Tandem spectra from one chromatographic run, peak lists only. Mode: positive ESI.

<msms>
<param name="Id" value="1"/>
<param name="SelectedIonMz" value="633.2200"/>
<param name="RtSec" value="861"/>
<mz>95.9417 99.9602 114.9889 122.0125 207.0443 255.7249 288.7243 306.8544 327.1302 402.4050 426.7155 465.5520 530.9595 626.7083</mz>
<intensity>44.0 35.1 41.6 38.0 38.5 42.8 46.4 100.0 39.1 35.5 44.8 43.5 50.9 49.5</intensity>
</msms>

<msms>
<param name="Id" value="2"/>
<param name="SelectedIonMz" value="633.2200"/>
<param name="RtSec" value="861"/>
<mz>306.9008 391.2687 461.3087 471.3557 491.4471 497.0424 501.0516 529.3912 545.3982 547.8936 573.4534 575.3637 576.2728 587.4594 597.4266 614.5178 615.4920 616.3193</mz>
<intensity>23.5 11.1 15.0 12.3 15.2 20.3 11.2 12.4 16.9 16.5 40.0 15.1 13.0 10.8 38.9 49.5 100.0 14.4</intensity>
</msms>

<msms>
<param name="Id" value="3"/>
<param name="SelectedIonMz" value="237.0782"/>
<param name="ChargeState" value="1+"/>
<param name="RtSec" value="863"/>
<mz>81.0847 104.0907 107.0769 122.9872 135.0086 139.0631 155.1801 161.9973 166.8806 176.8186 191.1896 195.0873 209.0967 219.0410 223.0954</mz>
<intensity>7.6 75.5 7.3 39.1 11.1 17.4 12.8 21.8 9.3 4.5 11.4 32.9 15.8 100.0 17.2</intensity>
</msms>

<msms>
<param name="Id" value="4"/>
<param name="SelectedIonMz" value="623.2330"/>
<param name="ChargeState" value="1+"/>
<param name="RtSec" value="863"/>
<mz>223.1544 305.9688 313.2104 337.3530 415.3514 416.1776 448.3722 485.7139 511.2216 538.1559 549.3930 563.1541 566.5745 567.3623 591.5555 604.4041 605.5942 606.3505</mz>
<intensity>10.0 11.8 41.2 35.2 15.5 19.4 11.5 11.5 45.4 15.3 18.0 10.1 19.9 100.0 15.9 15.6 32.3 11.5</intensity>
</msms>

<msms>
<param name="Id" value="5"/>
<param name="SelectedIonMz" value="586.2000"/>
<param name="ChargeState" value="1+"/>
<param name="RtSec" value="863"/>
<mz>237.0795 238.0801 239.0760 240.0771 241.0723 313.0959</mz>
<intensity>64.5 39.8 100.0 22.7 15.7 6.0</intensity>
</msms>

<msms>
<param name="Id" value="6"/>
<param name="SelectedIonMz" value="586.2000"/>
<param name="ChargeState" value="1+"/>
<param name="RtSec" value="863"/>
<mz>237.0746 238.1902 239.0925 240.1541 241.1505 313.2173 373.1950 375.2327 535.1609 536.2983 537.1385</mz>
<intensity>9.1 7.2 18.9 4.9 5.2 2.2 3.1 2.9 2.7 11.9 100.0</intensity>
</msms>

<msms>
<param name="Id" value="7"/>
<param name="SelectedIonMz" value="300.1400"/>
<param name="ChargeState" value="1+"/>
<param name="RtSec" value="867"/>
<mz>106.0388 114.0563 126.1106 132.0966 144.0200 147.1189 182.1963 183.8848 195.2298 218.0648 240.1328 240.9988 254.3133 268.2241 272.7019 282.2634 283.1866 283.9032</mz>
<intensity>8.0 13.9 5.4 9.3 31.4 11.7 5.9 9.3 17.4 9.9 16.2 6.9 21.1 6.0 8.4 100.0 78.9 10.8</intensity>
</msms>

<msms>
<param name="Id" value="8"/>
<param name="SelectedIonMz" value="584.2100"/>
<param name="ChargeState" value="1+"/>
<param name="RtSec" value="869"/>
<mz>237.0795 238.0799 239.0761 311.0986 312.0981 313.0959</mz>
<intensity>100.0 30.7 56.6 5.4 2.5 5.6</intensity>
</msms>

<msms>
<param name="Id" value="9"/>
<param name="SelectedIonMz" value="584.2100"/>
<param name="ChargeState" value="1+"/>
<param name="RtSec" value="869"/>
<mz>237.0281 238.0805 239.0628 313.1153 371.1550 373.1769 533.2503 535.0688</mz>
<intensity>20.7 7.7 13.3 3.6 2.9 3.9 2.0 100.0</intensity>
</msms>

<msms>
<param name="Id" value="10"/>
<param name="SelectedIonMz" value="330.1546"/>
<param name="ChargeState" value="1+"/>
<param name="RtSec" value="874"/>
<mz>145.0031 164.9438 185.9839 187.0467 207.0894 209.1432 230.0962 244.9722 253.1311 256.1195 268.2576 269.3035 269.9940 272.0913 294.1705 295.0409 311.9958 313.1835</mz>
<intensity>5.1 7.6 24.4 5.7 100.0 4.4 5.3 7.9 3.8 4.9 36.7 10.5 4.8 13.6 4.2 4.8 25.9 34.1</intensity>
</msms>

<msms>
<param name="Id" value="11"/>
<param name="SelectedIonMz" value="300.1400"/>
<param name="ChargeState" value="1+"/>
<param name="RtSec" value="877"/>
<mz>114.1208 116.0883 126.8539 128.0593 135.0644 137.0779 141.1329 146.1773 178.1971 205.0848 226.2153 240.2118 241.0158 242.0458 254.2583 258.9812 282.2065 283.2439</mz>
<intensity>14.9 7.3 9.7 12.0 12.0 8.0 19.8 14.1 7.1 16.6 7.7 22.8 15.1 13.5 14.8 7.2 37.1 100.0</intensity>
</msms>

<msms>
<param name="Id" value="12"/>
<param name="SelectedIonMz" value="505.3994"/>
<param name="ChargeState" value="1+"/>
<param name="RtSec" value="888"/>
<mz>209.1197 283.0480 333.2285 350.3906 351.3687 361.3093 369.1518 385.1806 417.1394 419.8093 445.2713 446.4584 447.2565 459.3736 487.3289 488.2289 496.7494 497.3496</mz>
<intensity>7.8 7.1 6.4 11.3 28.9 6.6 7.0 6.8 7.0 10.5 29.2 6.6 14.8 9.7 92.9 17.7 100.0 32.6</intensity>
</msms>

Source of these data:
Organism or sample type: Homo sapiens
Mass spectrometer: LTQ Velos ETD
Clinical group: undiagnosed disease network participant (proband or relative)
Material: blood plasma
Method: LC-MS/MS lipidomics positive mode
Study: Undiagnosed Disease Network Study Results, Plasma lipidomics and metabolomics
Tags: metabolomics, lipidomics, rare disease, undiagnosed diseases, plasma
